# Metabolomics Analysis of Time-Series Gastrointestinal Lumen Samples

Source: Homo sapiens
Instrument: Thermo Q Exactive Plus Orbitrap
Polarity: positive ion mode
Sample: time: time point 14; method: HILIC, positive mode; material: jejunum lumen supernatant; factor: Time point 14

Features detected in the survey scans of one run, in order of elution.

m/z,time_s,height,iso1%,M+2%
266.2122,63,5.6e5,-,-
180.1387,63,5.2e5,-,-
529.2088,63,4.6e5,-,-
288.2539,63,4.3e5,-,-
123.0807,63,3.7e5,-,-
125.0964,63,3.5e5,-,-
167.1070,63,3.2e5,-,-
153.1277,63,3.0e5,-,-
299.1400,63,2.8e5,-,-
85.0649,63,2.7e5,-,-
403.3539,64,2.2e6,22,-
352.3217,64,2.1e6,26,-
308.2802,64,1.5e6,-,-
585.2713,64,1.4e6,46,-
239.1283,64,8.4e5,-,-
584.2640,64,8.1e5,-,-
163.0757,64,7.3e5,-,-
291.2536,64,6.4e5,-,-
399.3954,64,6.4e5,-,-
305.2119,64,6.2e5,-,-
306.1919,64,5.6e5,-,-
188.1285,64,4.7e5,-,-
299.2588,64,4.3e5,-,-
587.2865,64,4.3e5,-,-
477.3547,64,3.3e5,-,-
271.1548,64,2.9e5,-,-
400.3067,64,2.4e5,-,-
332.2802,64,2.1e6,17,-
458.3486,64,1.7e6,34,-
375.3226,64,1.0e6,-,-
191.1798,64,1.0e6,-,-
172.1336,64,8.5e5,14,-
368.2803,64,7.8e5,-,-
170.1179,64,6.8e5,-,-
323.2223,64,3.9e5,-,-
397.3794,64,3.6e5,-,-
294.2649,64,3.3e5,-,-
153.0914,64,3.3e5,-,-
334.2230,64,3.2e5,-,-
326.3058,64,3.1e5,-,-
297.2432,65,7.1e5,-,-
360.3116,65,4.6e5,-,-
518.4061,65,3.8e5,-,-
424.1516,65,3.3e5,-,-
342.3010,65,3.2e5,-,-
217.1075,65,2.9e5,-,-
136.0219,65,1.5e6,-,-
376.3066,65,8.5e5,-,-
295.2274,65,6.9e5,-,-
235.1546,65,5.4e5,-,-
274.1443,65,5.4e5,19,-
101.0599,65,4.0e5,-,-
340.2855,65,3.5e5,-,-
221.1389,65,2.6e5,-,-
415.3903,65,1.0e6,22,-
422.3749,65,8.9e5,36,-
502.3748,65,6.9e5,22,-
200.2014,65,4.9e5,-,-
285.1240,65,4.8e5,-,-
217.1626,65,3.8e5,-,-
333.1453,65,3.4e5,-,-
225.1489,65,2.9e5,-,-
183.1385,65,2.7e5,-,-
88.1122,66,8.4e5,-,-
224.1861,66,9.9e5,-,-
256.2277,66,8.8e5,16,-
257.2230,66,8.5e5,-,-
180.1023,66,6.9e5,-,-
73.0649,66,5.1e5,-,-
131.1070,66,5.0e5,-,-
252.2177,66,3.4e5,-,-
301.2855,66,2.6e5,-,-
172.1699,67,9.4e5,-,-
123.1000,67,7.8e5,-,-
629.2258,67,6.3e5,39,-
138.0553,67,6.2e5,-,-
149.0601,67,5.2e5,-,-
240.1810,67,5.0e5,-,-
124.0872,67,4.7e5,-,-
546.4013,67,3.7e5,-,-
242.2120,67,3.5e5,-,-
211.0973,67,3.1e5,-,-
164.0710,67,2.5e5,-,-
180.1599,67,6.4e5,-,-
107.0705,67,4.0e5,-,-
211.1336,67,3.6e5,-,-
89.0598,67,2.9e5,-,-
211.1699,68,6.6e5,-,-
193.1592,68,5.5e5,13,-
250.1786,68,5.2e5,-,-
688.5007,68,3.6e5,46,-
175.1486,68,2.8e5,-,-
460.2704,68,2.4e5,35,-
113.0599,68,4.0e5,-,-
219.1229,68,2.6e5,-,-
214.1804,69,2.1e6,13,-
432.2389,69,9.9e5,28,-
259.2388,69,7.2e5,-,-
214.0347,69,5.6e5,-,-
171.1495,69,4.9e5,-,-
149.1176,69,4.7e5,-,-
311.1860,69,4.2e5,-,-
356.2439,69,3.6e5,-,-
404.2076,69,8.6e5,-,-
183.1020,69,7.0e5,11,-
102.0915,69,4.7e5,-,-
387.1810,69,4.6e5,-,-
92.0371,69,3.3e5,-,-
246.1705,70,4.3e5,-,-
218.1393,70,2.7e5,-,-
336.2387,70,9.1e5,21,-
123.1170,70,7.4e5,10,-
245.2230,70,7.3e5,12,-
330.2646,70,7.2e5,19,-
358.2959,70,5.0e5,26,-
169.1227,70,3.8e5,-,-
295.2276,70,3.6e5,-,-
74.0966,71,2.2e6,-,-
372.3481,71,3.5e5,-,-
201.1602,71,3.2e5,-,-
126.0552,71,3.0e5,-,-
421.2957,71,2.9e5,-,-
227.1646,72,1.2e6,12,-
303.1346,72,9.4e5,-,-
392.0652,72,6.2e5,17,-
193.0500,72,5.0e5,-,-
364.1068,72,4.6e5,-,-
341.0311,72,3.8e5,-,-
301.0382,72,2.8e5,-,-
471.3801,72,1.4e6,35,-
290.2332,72,5.8e5,13,-
209.1543,72,5.2e5,16,-
273.0069,72,4.3e5,-,-
259.0752,72,2.7e5,-,-
242.1755,72,2.6e5,-,-
198.1493,72,2.4e5,-,-
74.0965,73,2.2e6,-,-
229.1440,73,1.9e6,13,-
152.1284,73,1.3e6,-,-
214.1022,73,9.8e5,-,-
89.0599,73,7.2e5,-,-
73.0649,73,7.0e5,-,-
117.0912,73,4.6e5,-,-
516.4380,73,3.7e5,32,-
179.0919,73,3.6e5,-,-
347.1608,73,3.3e5,13,-
196.1188,73,3.0e5,-,-
363.2627,73,2.9e5,-,-
247.1546,73,2.9e5,-,-
367.0126,73,2.8e5,-,-
264.1813,73,8.0e5,-,-
292.2124,73,6.2e5,-,-
269.1365,73,4.4e5,-,-
232.1913,73,3.9e5,-,-
217.1914,74,1.2e6,13,-
109.1014,74,1.1e6,-,-
60.0447,74,9.2e5,-,-
155.1069,74,5.5e5,-,-
240.1447,74,5.0e5,-,-
223.1184,74,3.1e5,-,-
179.1283,74,2.5e5,-,-
186.1492,74,1.2e6,10,-
231.2070,74,3.1e5,-,-
443.3483,74,2.7e5,-,-
88.1122,75,8.3e5,-,-
119.1422,75,6.5e5,-,-
287.1396,75,6.1e5,20,-
437.3748,75,2.5e5,-,-
94.0653,75,1.4e6,-,-
80.0496,76,9.1e5,-,-
214.0351,76,4.7e5,-,-
287.0227,76,3.3e5,-,-
158.1179,76,9.1e5,-,-
103.0059,76,4.6e5,-,-
368.1171,76,4.3e5,-,-
237.1704,76,3.7e5,-,-
193.1440,77,2.2e6,9,5
238.2019,77,6.8e5,-,-
210.1706,77,5.8e5,-,-
95.0857,77,4.3e5,-,-
196.0854,77,2.6e5,-,-
146.1179,77,7.2e5,-,-
216.1961,78,2.1e6,13,-
88.1122,78,8.8e5,-,-
261.2545,78,3.7e5,-,-
74.0966,78,2.0e6,-,-
123.1004,78,6.6e5,-,-
207.1422,78,3.5e5,-,-
165.1126,78,3.5e5,-,-
124.0396,78,3.0e5,-,-
451.1026,78,1.3e6,19,-
95.0493,79,4.5e5,-,-
462.1073,79,4.1e5,-,-
102.1279,79,1.3e6,-,-
417.0493,79,1.3e6,15,-
209.1389,79,4.2e5,-,-
329.1326,79,3.9e5,27,51
123.1170,80,1.2e6,12,-
107.0857,80,5.6e5,-,-
124.0872,80,4.0e5,-,-
151.1120,80,3.4e5,-,-
99.0888,80,2.5e5,-,-
272.2227,80,1.3e6,21,-
306.2282,80,8.2e5,-,-
169.1227,80,6.4e5,-,-
254.2121,80,5.1e5,-,-
214.1447,80,5.0e5,-,-
317.2806,80,3.7e5,-,-
597.2718,80,2.4e5,37,-
226.0537,81,2.3e6,9,4
271.1118,81,7.2e5,-,-
337.0925,81,1.5e6,16,-
163.0393,81,1.1e6,13,-
884.1712,81,4.6e5,41,8
96.0446,82,1.6e6,-,-
209.0928,82,5.9e5,-,-
214.0327,82,6.1e5,-,-
84.0446,82,3.6e5,-,-
258.2072,82,4.3e5,18,-
240.1964,82,2.9e5,-,-
342.1921,82,2.7e5,-,-
265.0497,83,1.2e6,-,-
168.0659,83,6.7e5,-,-
386.0551,83,4.8e5,-,-
451.1027,83,6.9e5,19,-
223.1547,83,2.5e5,-,-
188.1648,84,2.9e5,-,-
77.0388,84,1.4e6,-,-
399.0391,84,3.4e5,-,-
337.0925,85,1.2e6,18,-
417.0495,85,6.6e5,-,-
319.0821,85,4.2e5,-,-
180.1750,85,4.2e5,-,-
208.1704,85,3.7e5,-,-
162.0553,85,3.5e5,-,-
61.0465,85,3.3e5,-,-
884.1714,85,2.6e5,50,-
74.0966,85,2.1e6,-,-
134.0637,85,4.5e5,-,-
266.1732,85,3.1e5,-,-
198.0589,86,5.1e5,-,-
214.0356,86,4.3e5,-,-
422.0761,86,1.5e6,18,-
322.1673,86,6.7e5,13,-
405.0494,86,6.0e5,-,-
294.1356,86,2.7e5,-,-
242.9962,86,4.6e5,-,-
325.0926,86,3.0e5,-,-
370.0962,86,2.6e5,27,-
368.1348,87,4.1e5,-,-
351.1083,87,3.7e5,21,-
438.3587,88,2.7e5,-,-
206.0814,88,2.6e5,-,-
74.0966,88,2.1e6,-,-
275.2337,88,1.5e6,-,-
451.1028,88,1.1e6,-,-
286.0389,88,4.4e5,-,-
462.1076,88,4.4e5,-,-
412.2452,89,1.8e6,23,-
102.1280,89,1.3e6,-,-
457.3031,89,7.4e5,-,-
257.2229,89,5.5e5,-,-
124.0760,89,5.0e5,-,-
321.1450,89,3.1e5,-,-
260.0230,90,1.5e6,11,-
180.0659,90,1.4e6,-,-
163.0393,90,1.1e6,-,-
277.0861,90,9.2e5,-,-
110.0603,90,9.0e5,-,-
449.0759,90,8.7e5,-,-
266.0813,90,6.5e5,-,-
369.1189,90,6.4e5,-,-
254.0099,90,5.2e5,-,-
322.1436,90,5.0e5,-,-
319.1293,90,4.7e5,16,11
169.0976,90,3.6e5,-,-
261.2181,90,2.0e6,-,-
170.1543,90,3.0e5,-,-
347.1612,90,2.5e5,-,-
453.3697,91,1.5e6,-,-
60.0447,91,7.5e5,-,-
448.0918,91,7.5e5,-,-
289.1190,91,5.4e5,20,8
348.2753,91,3.8e5,-,-
195.1136,91,3.4e5,-,-
331.1296,91,2.8e5,-,-
184.1337,91,1.1e6,-,-
202.1443,91,7.3e5,-,-
425.3384,91,5.6e5,-,-
214.0358,91,2.9e5,-,-
123.1171,92,1.2e6,-,-
236.0923,92,8.0e5,-,-
107.0858,92,7.7e5,-,-
333.1452,92,7.1e5,25,6
211.1447,92,6.8e5,-,-
169.1228,92,6.6e5,-,-
301.1191,92,5.4e5,21,-
151.1121,92,3.8e5,-,-
338.1455,92,2.8e5,-,-
144.1023,92,1.6e6,-,-
142.1230,92,9.8e5,-,-
550.6299,92,5.8e5,38,-
97.0480,92,5.0e5,-,-
210.1109,92,4.4e5,-,-
126.0916,92,4.2e5,-,-
335.1609,92,3.9e5,-,-
152.1074,92,3.1e5,-,-
153.0914,92,2.9e5,-,-
303.1347,92,2.8e5,-,-
125.0964,92,2.8e5,-,-
299.1398,93,9.1e5,24,-
330.1576,93,2.8e5,-,-
245.0884,94,3.8e5,-,-
324.1297,94,2.6e5,-,-
77.0388,94,1.4e6,-,-
60.0447,94,1.2e6,-,-
88.1123,94,9.6e5,-,-
61.0400,94,5.2e5,-,-
397.3072,94,2.9e5,34,-
102.1279,95,1.4e6,-,-
97.0399,95,7.4e5,-,-
86.0602,95,5.2e5,-,-
490.2647,95,3.6e5,28,-
214.1440,95,3.2e5,-,-
468.2826,95,1.5e6,27,-
513.3406,95,7.6e5,30,-
74.0966,95,1.9e6,-,-
123.1000,96,8.8e5,-,-
214.1480,96,5.5e5,-,-
77.0388,96,1.5e6,7,-
101.0792,97,7.4e5,3,-
74.0966,97,2.0e6,-,-
181.0724,98,8.8e5,-,-
280.0491,98,3.6e5,-,-
412.2449,98,3.3e5,22,-
457.3029,99,2.4e5,16,-
212.1499,99,2.2e6,9,-
240.1810,99,1.5e6,12,-
133.0862,99,4.5e5,-,-
324.1296,99,3.9e5,-,-
434.0760,99,9.0e5,19,-
101.0792,100,5.9e5,-,-
79.0213,100,5.4e5,-,-
108.0810,101,2.6e5,-,-
262.0386,101,1.7e6,10,6
79.0214,101,1.4e6,-,-
259.0930,101,2.8e5,-,-
279.0652,101,8.7e5,9,-
182.0817,101,4.7e5,16,-
152.0709,102,1.6e6,-,-
239.1494,102,2.0e6,10,-
256.1760,102,1.2e6,14,-
261.0070,102,2.4e5,-,-
74.0966,103,2.0e6,-,-
254.0099,103,6.1e5,-,-
277.0860,103,6.0e5,12,-
322.1438,103,5.0e5,20,-
173.0789,103,3.4e5,-,-
110.0603,103,3.2e5,-,-
152.0710,103,1.7e6,11,-
89.0599,103,1.1e6,-,-
285.1451,103,5.7e5,21,-
133.0862,103,4.5e5,-,-
278.0337,103,2.6e5,-,-
260.0229,104,5.4e5,-,-
299.1400,104,3.8e5,31,-
360.3634,104,3.8e5,26,-
180.0659,104,2.8e5,-,-
299.1609,104,1.1e6,-,-
300.2025,104,7.3e5,-,-
325.1767,104,5.3e5,19,-
170.1179,104,4.5e5,-,-
241.1188,104,4.4e5,-,-
344.2187,104,4.0e5,10,-
301.1190,104,2.9e5,-,-
283.1755,104,2.5e5,-,-
188.1284,104,2.3e5,-,-
522.0748,105,8.6e5,25,-
214.1511,105,3.3e5,-,-
313.2129,105,3.0e5,23,-
135.1018,105,7.4e5,-,-
208.0973,105,5.3e5,16,-
214.1058,105,4.9e5,-,-
74.0966,106,1.8e6,-,-
332.3319,106,1.6e6,23,-
583.2565,106,8.2e5,-,-
118.0865,106,7.3e5,-,-
214.0301,106,4.7e5,8,-
333.1452,106,3.5e5,24,-
196.1267,106,2.9e5,-,-
285.0910,106,2.7e5,-,-
330.1487,106,2.4e5,-,-
240.1810,106,2.7e5,-,-
88.1123,107,9.1e5,-,-
344.2289,107,5.1e5,-,-
213.0988,107,6.3e5,-,-
236.0923,107,4.1e5,-,-
74.0966,108,1.9e6,-,-
304.3006,108,6.9e5,19,-
396.1121,108,5.9e5,22,-
